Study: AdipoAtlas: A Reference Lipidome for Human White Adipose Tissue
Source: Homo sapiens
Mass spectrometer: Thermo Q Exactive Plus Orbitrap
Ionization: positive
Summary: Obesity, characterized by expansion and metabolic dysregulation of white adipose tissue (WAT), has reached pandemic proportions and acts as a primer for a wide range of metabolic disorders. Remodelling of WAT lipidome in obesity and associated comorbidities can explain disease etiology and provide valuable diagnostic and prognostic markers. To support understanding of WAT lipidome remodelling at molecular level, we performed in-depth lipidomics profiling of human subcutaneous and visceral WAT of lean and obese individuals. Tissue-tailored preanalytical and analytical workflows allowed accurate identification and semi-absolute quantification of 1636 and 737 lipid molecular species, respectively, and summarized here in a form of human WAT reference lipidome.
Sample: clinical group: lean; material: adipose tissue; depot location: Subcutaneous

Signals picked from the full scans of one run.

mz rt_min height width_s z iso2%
165.077 13.42 1.1e6 30 - -
231.136 13.42 9.8e5 65 - -
229.120 13.42 7.6e5 105 - -
203.104 13.42 4.6e5 92 - -
187.098 13.42 2.8e5 20 - -
242.115 13.42 2.4e5 102 - -
214.095 13.44 5.3e5 30 - -
156.077 13.49 6.1e5 20 - -
164.082 13.52 3.0e5 16 - -
197.104 13.52 2.8e5 94 - -
227.104 13.53 2.5e5 101 - -
223.064 13.53 2.4e5 31 - -
190.109 13.53 2.1e6 104 1 5
177.114 13.53 1.9e6 53 - -
204.125 13.53 1.5e6 63 - -
161.082 13.53 1.4e6 30 1 -
179.093 13.53 1.1e6 16 1 -
167.093 13.53 1.1e6 54 1 -
202.109 13.53 1.1e6 92 1 -
152.118 13.53 1.1e6 53 1 -
175.098 13.53 1.0e6 20 - -
164.093 13.53 6.9e5 114 - -
216.125 13.53 6.7e5 53 - -
152.082 13.53 6.5e5 47 - -
189.114 13.53 6.3e5 47 - -
150.103 13.53 6.2e5 16 - -
206.104 13.53 6.1e5 117 - -
208.120 13.53 5.7e5 102 - -
205.120 13.53 4.9e5 115 - -
166.109 13.53 4.3e5 68 - -
200.093 13.53 4.3e5 73 - -
166.098 13.53 4.2e5 48 - -
153.077 13.53 4.1e5 117 - -
193.145 13.53 4.0e5 6 - -
173.082 13.53 3.6e5 6 - -
184.108 13.53 3.0e5 24 - -
191.093 13.53 2.9e5 10 - -
218.104 13.53 2.8e5 10 - -
241.120 13.53 2.8e5 53 - -
192.088 13.53 2.5e5 126 - -
179.112 13.53 2.5e5 16 - -
160.087 13.53 2.5e5 9 - -
249.146 13.53 2.5e5 17 - -
188.093 13.54 8.7e5 95 1 -
215.104 13.54 4.9e5 101 - -
162.103 13.54 4.6e5 10 - -
187.098 13.54 3.0e5 18 - -
214.109 13.54 2.9e5 12 - -
174.078 13.54 2.7e5 92 - -
257.151 13.54 2.2e5 12 - -
228.125 13.54 2.2e5 16 - -
175.098 13.59 8.2e5 12 - -
193.145 13.59 3.9e5 3 - -
214.095 13.62 4.0e5 16 - -
214.109 13.66 2.4e5 8 - -
193.145 13.67 2.8e5 8 - -
214.085 13.70 4.9e5 25 - -
244.131 13.71 3.1e5 99 - -
158.154 13.74 1.5e6 127 - -
214.085 13.74 5.2e5 5 - -
187.098 13.76 2.4e5 9 - -
214.095 13.83 3.9e5 13 - -
214.086 13.85 4.6e5 6 - -
214.084 13.87 5.1e5 10 - -
152.101 13.87 3.4e5 15 - -
214.109 13.87 2.5e5 19 - -
276.196 13.89 2.2e5 13 - -
210.059 13.90 1.0e6 169 - -
214.084 13.94 5.4e5 7 - -
187.098 14.00 2.4e5 12 - -
214.084 14.01 5.5e5 12 - -
214.095 14.04 4.9e5 16 - -
198.996 14.06 2.2e5 7 - -
177.055 14.07 9.3e5 165 - -
214.085 14.07 4.6e5 6 - -
218.010 14.08 2.5e5 22 - -
199.039 14.14 2.6e6 10 - -
200.093 14.14 3.3e5 7 - -
152.101 14.14 2.7e5 4 - -
214.095 14.16 4.5e5 22 - -
214.086 14.22 5.5e5 5 - -
218.010 14.24 2.9e5 11 - -
175.098 14.26 9.4e5 13 1 -
160.087 14.26 2.4e5 2 - -
199.039 14.28 2.5e6 8 - -
178.109 14.30 2.0e6 10 - -
193.145 14.30 2.8e5 2 - -
198.997 14.32 2.3e5 14 - -
161.968 14.34 1.1e6 37 - -
153.114 14.37 2.5e6 3 - -
164.967 14.41 6.3e5 43 - -
199.039 14.42 2.3e6 3 - -
214.085 14.43 5.5e5 24 - -
162.969 14.44 1.3e6 54 - -
153.114 14.46 2.5e6 10 - -
158.973 14.48 2.1e6 59 - -
232.120 14.48 4.5e5 469 - -
214.095 14.49 4.3e5 10 - -
199.006 14.49 2.6e5 8 - -
158.154 14.51 1.4e6 27 - -
279.159 14.51 7.0e5 429 - -
199.999 14.52 2.5e6 51 1 -
199.039 14.52 2.5e6 6 - -
202.014 14.52 3.0e5 69 - -
276.196 14.54 2.2e5 9 - -
158.978 14.55 9.5e5 5 - -
214.095 14.56 5.2e5 10 - -
199.006 14.56 2.5e5 5 - -
178.109 14.60 1.7e6 10 - -
192.125 14.60 1.6e6 35 - -
187.098 14.60 3.0e5 2 - -
214.109 14.60 2.9e5 5 - -
173.082 14.60 2.4e5 2 - -
210.059 14.62 1.1e6 27 - -
218.010 14.67 2.9e5 9 - -
214.084 14.68 5.2e5 10 - -
155.974 14.70 3.5e5 2 - -
197.001 14.70 2.8e5 4 - -
199.999 14.72 2.4e6 16 - -
162.969 14.72 1.1e6 4 - -
204.994 14.72 5.0e5 54 - -
198.997 14.75 2.7e5 11 - -
214.084 14.81 5.1e5 8 - -
198.997 14.81 2.5e5 10 - -
176.093 14.82 1.1e6 3 - -
158.978 14.83 9.3e5 10 - -
276.196 14.83 2.2e5 21 - -
165.114 14.95 2.1e6 12 - -
210.059 14.96 9.5e5 6 - -
177.055 14.96 9.1e5 34 - -
